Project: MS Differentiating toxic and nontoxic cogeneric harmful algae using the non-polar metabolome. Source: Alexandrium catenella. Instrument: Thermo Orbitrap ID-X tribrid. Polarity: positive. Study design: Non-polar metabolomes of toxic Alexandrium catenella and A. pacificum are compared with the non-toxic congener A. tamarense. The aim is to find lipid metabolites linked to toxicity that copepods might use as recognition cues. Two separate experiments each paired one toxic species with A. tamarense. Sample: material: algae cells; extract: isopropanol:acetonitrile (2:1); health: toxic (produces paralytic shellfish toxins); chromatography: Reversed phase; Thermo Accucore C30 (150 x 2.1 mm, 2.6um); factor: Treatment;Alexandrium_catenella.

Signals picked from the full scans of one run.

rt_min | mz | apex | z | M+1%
7.00 | 1154.917 | 3.9e5 | - | -
7.00 | 926.781 | 3.9e5 | 1 | 76
7.00 | 954.806 | 3.8e5 | - | -
7.01 | 915.705 | 1.2e6 | 1 | 76
7.01 | 832.703 | 4.7e5 | 1 | 61
7.01 | 813.658 | 4.1e5 | - | -
7.02 | 796.682 | 3.0e6 | 1 | 69
7.02 | 872.677 | 1.8e6 | 1 | 50
7.02 | 758.630 | 1.0e6 | 1 | 53
7.02 | 892.703 | 7.5e5 | 1 | 56
7.02 | 863.616 | 7.0e5 | 1 | 71
7.02 | 1428.075 | 6.1e5 | 1 | 95
7.02 | 928.797 | 5.5e5 | 1 | 70
7.02 | 892.797 | 5.0e5 | 1 | 68
7.02 | 852.729 | 3.8e5 | - | -
7.03 | 782.666 | 3.8e6 | 1 | 52
7.03 | 1006.786 | 3.8e6 | 1 | 71
7.03 | 808.703 | 2.1e6 | 1 | 47
7.03 | 941.663 | 1.9e6 | 1 | 72
7.03 | 712.588 | 1.5e6 | 1 | 56
7.03 | 952.760 | 1.3e6 | 1 | 54
7.03 | 928.739 | 1.3e6 | 1 | 85
7.03 | 878.781 | 1.2e6 | 1 | 48
7.03 | 942.755 | 9.7e5 | - | -
7.03 | 902.745 | 8.3e5 | 1 | 69
7.03 | 904.760 | 8.3e5 | - | -
7.03 | 859.722 | 6.6e5 | - | -
7.03 | 917.663 | 6.5e5 | - | -
7.03 | 695.561 | 6.1e5 | - | -
7.03 | 1002.773 | 5.1e5 | - | -
7.03 | 940.739 | 5.1e5 | - | -
7.03 | 836.734 | 4.9e5 | - | -
7.03 | 1574.971 | 4.7e5 | - | -
7.03 | 981.831 | 4.3e5 | - | -
7.03 | 888.699 | 2.9e6 | 1 | 19
7.03 | 882.718 | 2.8e6 | 1 | 79
7.03 | 1020.801 | 2.5e6 | 1 | 66
7.03 | 952.797 | 1.8e6 | 1 | 64
7.03 | 959.731 | 1.2e6 | 1 | 43
7.03 | 928.760 | 1.0e6 | - | -
7.03 | 967.816 | 5.5e5 | 1 | 44
7.04 | 980.792 | 3.0e6 | 1 | 73
7.04 | 1013.734 | 1.8e6 | - | -
7.04 | 898.692 | 1.5e6 | - | -
7.04 | 997.805 | 8.4e5 | - | -
7.04 | 1200.959 | 8.0e5 | 1 | 99
7.04 | 924.708 | 7.0e5 | - | -
7.04 | 1399.940 | 7.0e5 | - | -
7.04 | 996.801 | 6.2e5 | - | -
7.04 | 1158.818 | 5.0e5 | - | -
7.04 | 1907.407 | 4.6e5 | 1 | 98
7.04 | 943.706 | 4.4e5 | - | -
7.04 | 945.737 | 4.0e5 | - | -
7.05 | 974.724 | 3.5e6 | 1 | 74
7.05 | 967.679 | 3.0e6 | 1 | 76
7.05 | 978.813 | 1.9e6 | 1 | 81
7.05 | 991.758 | 1.9e6 | 1 | 37
7.05 | 1932.416 | 1.4e6 | 1 | 65
7.05 | 918.718 | 1.3e6 | 1 | 54
7.05 | 1955.413 | 1.1e6 | 1 | 143
7.05 | 1042.786 | 9.4e5 | 1 | 75
7.05 | 978.776 | 7.4e5 | 1 | 67
7.05 | 1024.854 | 6.5e5 | 1 | 82
7.05 | 1931.413 | 6.3e5 | - | -
7.05 | 1007.653 | 6.2e5 | 1 | 86
7.05 | 919.779 | 6.1e5 | - | -
7.05 | 1028.770 | 5.9e5 | 1 | 57
7.05 | 886.740 | 5.4e5 | - | -
7.05 | 988.854 | 5.3e5 | - | -
7.05 | 1961.372 | 5.2e5 | - | -
7.05 | 863.753 | 5.2e5 | - | -
7.05 | 985.747 | 4.9e5 | - | -
7.05 | 1368.402 | 4.8e5 | - | -
7.05 | 1937.370 | 3.7e5 | - | -
7.06 | 1124.834 | 4.1e6 | 1 | 71
7.06 | 1606.153 | 1.9e6 | 1 | 152
7.06 | 1103.773 | 1.1e6 | 1 | 70
7.06 | 993.831 | 6.6e5 | 2 | 62
7.06 | 918.776 | 5.6e5 | - | -
7.06 | 862.750 | 5.4e5 | - | -
7.06 | 1805.364 | 4.8e5 | 1 | 139
7.06 | 1835.324 | 4.6e5 | 1 | 54
7.06 | 1398.936 | 4.4e5 | - | -
7.07 | 784.645 | 3.6e6 | 1 | 54
7.07 | 479.392 | 1.6e6 | - | -
7.07 | 921.774 | 1.0e6 | - | -
7.07 | 860.734 | 6.8e5 | - | -
7.07 | 901.547 | 5.7e5 | - | -
7.07 | 1829.365 | 5.3e5 | 1 | 139
7.07 | 944.734 | 5.0e5 | - | -
7.07 | 854.724 | 4.8e5 | 1 | 86
7.07 | 942.703 | 4.5e5 | 2 | 110
7.07 | 1381.085 | 4.5e5 | 1 | 86
7.07 | 930.813 | 4.1e5 | - | -
7.07 | 868.739 | 4.0e5 | - | -
7.08 | 1224.865 | 3.3e6 | 1 | 96
7.08 | 492.405 | 1.8e6 | 1 | 32
7.08 | 810.661 | 8.7e5 | 1 | 71
7.08 | 867.638 | 7.7e5 | - | -
7.08 | 1250.881 | 7.6e5 | 1 | 85
7.08 | 1379.105 | 7.4e5 | 1 | 99
7.08 | 772.645 | 5.0e5 | - | -
7.08 | 805.675 | 3.8e5 | - | -
7.09 | 888.729 | 1.1e6 | 1 | 49
7.09 | 972.823 | 6.5e5 | 1 | 47
7.09 | 1399.063 | 6.5e5 | 1 | 95
7.09 | 946.807 | 4.5e5 | - | -
7.10 | 939.784 | 1.0e6 | 1 | 31
7.10 | 841.632 | 6.8e5 | 1 | 67
7.10 | 998.787 | 6.1e5 | 1 | 72
7.10 | 1232.886 | 6.0e5 | 1 | 86
7.10 | 810.697 | 5.2e5 | - | -
7.10 | 1395.101 | 5.1e5 | 1 | 106
7.10 | 862.713 | 4.2e5 | - | -
7.11 | 1155.327 | 2.0e6 | 1 | 84
7.11 | 890.714 | 1.7e6 | - | -
7.11 | 990.797 | 1.6e6 | 1 | 71
7.11 | 958.807 | 9.0e5 | 1 | 63
7.11 | 647.559 | 6.8e5 | - | -
7.11 | 932.792 | 6.7e5 | 1 | 49
7.11 | 1080.823 | 6.4e5 | 1 | 102
7.11 | 804.672 | 5.9e5 | - | -
7.12 | 1008.802 | 4.0e6 | 1 | 67
7.12 | 1082.817 | 2.7e6 | 1 | 95
7.12 | 1022.817 | 2.7e6 | 1 | 76
7.12 | 943.679 | 2.5e6 | 1 | 69
7.12 | 1096.833 | 2.2e6 | 1 | 70
7.12 | 1017.694 | 2.1e6 | 1 | 85
7.12 | 966.755 | 1.8e6 | 1 | 87
7.12 | 642.603 | 1.7e6 | 1 | 47
7.12 | 1041.774 | 1.5e6 | - | -
7.12 | 1040.770 | 1.3e6 | - | -
7.12 | 762.661 | 7.8e5 | 1 | 55
7.12 | 924.823 | 7.6e5 | 1 | 66
7.12 | 760.645 | 7.4e5 | 1 | 71
7.12 | 832.740 | 5.5e5 | - | -
7.12 | 959.790 | 5.2e5 | - | -
7.12 | 909.716 | 5.1e5 | - | -
7.12 | 1169.342 | 4.8e5 | 1 | 94
7.12 | 887.753 | 4.7e5 | - | -
7.12 | 811.701 | 4.3e5 | - | -
7.12 | 913.671 | 4.3e5 | 2 | 148
7.12 | 824.713 | 4.0e5 | - | -
7.13 | 1058.817 | 3.1e6 | 1 | 81
7.13 | 904.760 | 2.4e6 | 1 | 50
7.13 | 1072.833 | 2.0e6 | 1 | 69
7.13 | 885.716 | 2.0e6 | - | -
7.13 | 859.701 | 1.6e6 | - | -
7.13 | 920.771 | 1.4e6 | - | -
7.13 | 994.697 | 1.3e6 | - | -
7.13 | 1016.770 | 1.2e6 | 1 | 74
7.13 | 1393.121 | 1.1e6 | 1 | 85
7.13 | 878.745 | 1.0e6 | 1 | 87
7.13 | 950.838 | 1.0e6 | 1 | 70
7.13 | 982.786 | 9.6e5 | - | -
7.13 | 1032.880 | 8.2e5 | 1 | 64
7.13 | 908.792 | 8.1e5 | 1 | 61
7.13 | 1341.079 | 7.8e5 | 1 | 94
7.13 | 930.719 | 5.5e5 | - | -
7.13 | 950.724 | 5.4e5 | - | -
7.13 | 965.857 | 5.4e5 | - | -
7.13 | 925.711 | 5.2e5 | - | -
7.13 | 994.786 | 3.9e5 | - | -
7.14 | 1018.864 | 1.3e6 | 1 | 81
7.14 | 1374.936 | 1.0e6 | 1 | 78
7.14 | 1016.812 | 6.3e5 | - | -
7.14 | 1299.032 | 1.1e6 | 1 | 115
7.14 | 1857.397 | 9.5e5 | 1 | 140
7.14 | 1833.393 | 8.0e5 | - | -
7.14 | 1183.952 | 5.3e5 | - | -
7.15 | 948.786 | 4.2e6 | 1 | 68
7.15 | 173.449 | 1.3e6 | - | -
7.15 | 894.247 | 7.2e5 | - | -
7.15 | 879.233 | 6.3e5 | - | -
7.15 | 1724.405 | 6.2e5 | - | -
7.15 | 834.719 | 4.0e5 | - | -
7.16 | 942.755 | 4.0e6 | - | -
7.16 | 893.653 | 2.6e6 | - | -
7.16 | 1782.369 | 1.5e6 | - | -
7.16 | 982.750 | 1.5e6 | 1 | 54
7.16 | 595.472 | 1.4e6 | - | -
7.16 | 848.677 | 1.1e6 | 1 | 75
7.16 | 569.456 | 9.3e5 | - | -
7.16 | 1708.274 | 9.0e5 | 1 | 73
7.16 | 1781.366 | 8.4e5 | - | -
7.16 | 903.727 | 7.7e5 | - | -
7.16 | 895.263 | 3.8e5 | - | -
7.17 | 874.693 | 4.2e6 | 1 | 55
7.17 | 914.708 | 3.4e6 | - | -
7.17 | 962.781 | 3.2e6 | 1 | 50
7.17 | 798.661 | 1.9e6 | 1 | 52
7.17 | 173.448 | 1.4e6 | - | -
7.17 | 928.739 | 1.4e6 | - | -
7.17 | 1008.765 | 1.0e6 | - | -
7.17 | 942.776 | 8.6e5 | 1 | 88
7.17 | 1182.948 | 7.7e5 | - | -
7.17 | 1850.504 | 7.4e5 | - | -
7.17 | 1824.437 | 6.5e5 | - | -
7.17 | 881.606 | 5.4e5 | - | -
7.18 | 1760.305 | 2.3e6 | 1 | 88
